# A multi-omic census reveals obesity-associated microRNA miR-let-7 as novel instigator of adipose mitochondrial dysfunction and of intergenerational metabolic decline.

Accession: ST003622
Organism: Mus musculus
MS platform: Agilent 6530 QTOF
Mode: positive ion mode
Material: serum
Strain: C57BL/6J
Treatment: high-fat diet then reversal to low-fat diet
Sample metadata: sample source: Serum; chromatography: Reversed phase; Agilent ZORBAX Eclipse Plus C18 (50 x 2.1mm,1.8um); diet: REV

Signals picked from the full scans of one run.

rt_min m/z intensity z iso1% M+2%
9.06 997.686 1.4e3 1 73 -
9.06 1013.663 1.0e3 - - -
9.07 459.265 8.8e2 - - -
9.07 443.299 1.8e3 - - -
9.07 100.156 1.3e3 - - -
9.08 261.130 1.1e3 - - -
9.08 304.296 7.2e2 - - -
9.08 298.343 7.4e2 - - -
9.09 943.987 1.0e3 - - -
9.09 441.525 8.3e2 - - -
9.09 459.272 7.9e2 - - -
9.09 184.984 9.4e2 - - -
9.09 242.925 9.2e2 - - -
9.09 770.851 8.1e2 - - -
9.09 294.176 7.0e2 - - -
9.10 59.061 1.1e3 - - -
9.10 456.310 1.0e3 - - -
9.10 663.448 1.8e3 - - -
9.10 114.066 1.0e3 - - -
9.10 923.002 9.6e2 - - -
9.11 229.269 9.1e2 - - -
9.11 455.307 2.3e3 - - -
9.11 391.281 1.6e3 - - -
9.11 217.103 1.6e3 - - -
9.11 685.434 8.9e2 - - -
9.11 178.117 8.3e2 - - -
9.11 446.879 7.4e2 - - -
9.12 634.868 1.2e3 - - -
9.12 251.044 1.2e3 - - -
9.12 992.731 7.6e2 - - -
9.12 678.463 7.4e2 - - -
9.13 352.338 8.2e2 - - -
9.13 342.370 1.7e3 - - -
9.13 435.329 7.7e2 - - -
9.14 430.912 2.1e3 - - -
9.14 145.078 2.0e3 - - -
9.14 276.165 1.0e3 - - -
9.15 566.882 1.4e3 - - -
9.15 352.333 1.2e3 - - -
9.15 145.112 1.1e3 - - -
9.15 941.696 7.2e2 - - -
9.16 122.093 1.2e3 - - -
9.16 257.300 8.7e2 - - -
9.16 722.501 8.2e2 1 53 -
9.16 228.267 3.9e3 - - -
9.16 501.160 1.2e3 - - -
9.16 257.304 1.1e3 - - -
9.16 327.196 1.0e3 - - -
9.16 435.333 8.3e2 - - -
9.16 664.463 6.9e2 - - -
9.17 261.133 8.7e2 - - -
9.17 766.526 8.0e2 1 74 -
9.17 383.203 6.9e2 - - -
9.18 227.124 1.7e3 - - -
9.18 158.153 8.7e2 - - -
9.19 182.188 1.3e3 - - -
9.19 271.153 7.4e2 - - -
9.19 634.876 1.2e3 - - -
9.20 838.835 8.2e2 - - -
9.20 332.329 6.9e2 - - -
9.20 158.962 1.7e3 - - -
9.21 943.980 1.1e3 - - -
9.21 1013.661 1.1e3 1 60 -
9.21 766.535 8.2e2 - - -
9.21 195.126 7.3e2 - - -
9.22 261.129 1.1e3 - - -
9.23 443.305 1.6e3 - - -
9.23 501.161 8.6e2 1 39 -
9.24 406.200 1.9e3 - - -
9.24 227.123 1.7e3 - - -
9.24 664.451 8.7e2 - - -
9.24 566.889 1.2e3 - - -
9.24 184.986 7.7e2 - - -
9.25 103.130 1.1e3 - - -
9.25 1013.670 9.9e2 - - -
9.25 435.337 9.1e2 - - -
9.25 327.379 3.5e3 - - -
9.25 100.156 1.3e3 - - -
9.26 443.307 1.7e3 - - -
9.26 485.190 1.3e3 - - -
9.26 360.340 8.7e2 - - -
9.26 304.298 8.1e2 - - -
9.26 135.002 7.5e2 - - -
9.27 455.309 2.0e3 1 36 -
9.27 294.939 1.2e3 - - -
9.27 900.436 6.9e2 - - -
9.27 443.301 1.8e3 - - -
9.27 501.162 1.2e3 - - -
9.27 566.882 1.1e3 - - -
9.27 702.861 1.1e3 - - -
9.27 770.843 1.1e3 - - -
9.27 64.081 1.0e3 - - -
9.27 456.312 8.6e2 - - -
9.27 426.306 7.8e2 - - -
9.29 242.924 1.4e3 - - -
9.29 261.131 1.2e3 - - -
9.29 122.092 1.1e3 - - -
9.29 147.077 9.1e2 - - -
9.29 471.273 8.2e2 - - -
9.30 943.988 9.4e2 - - -
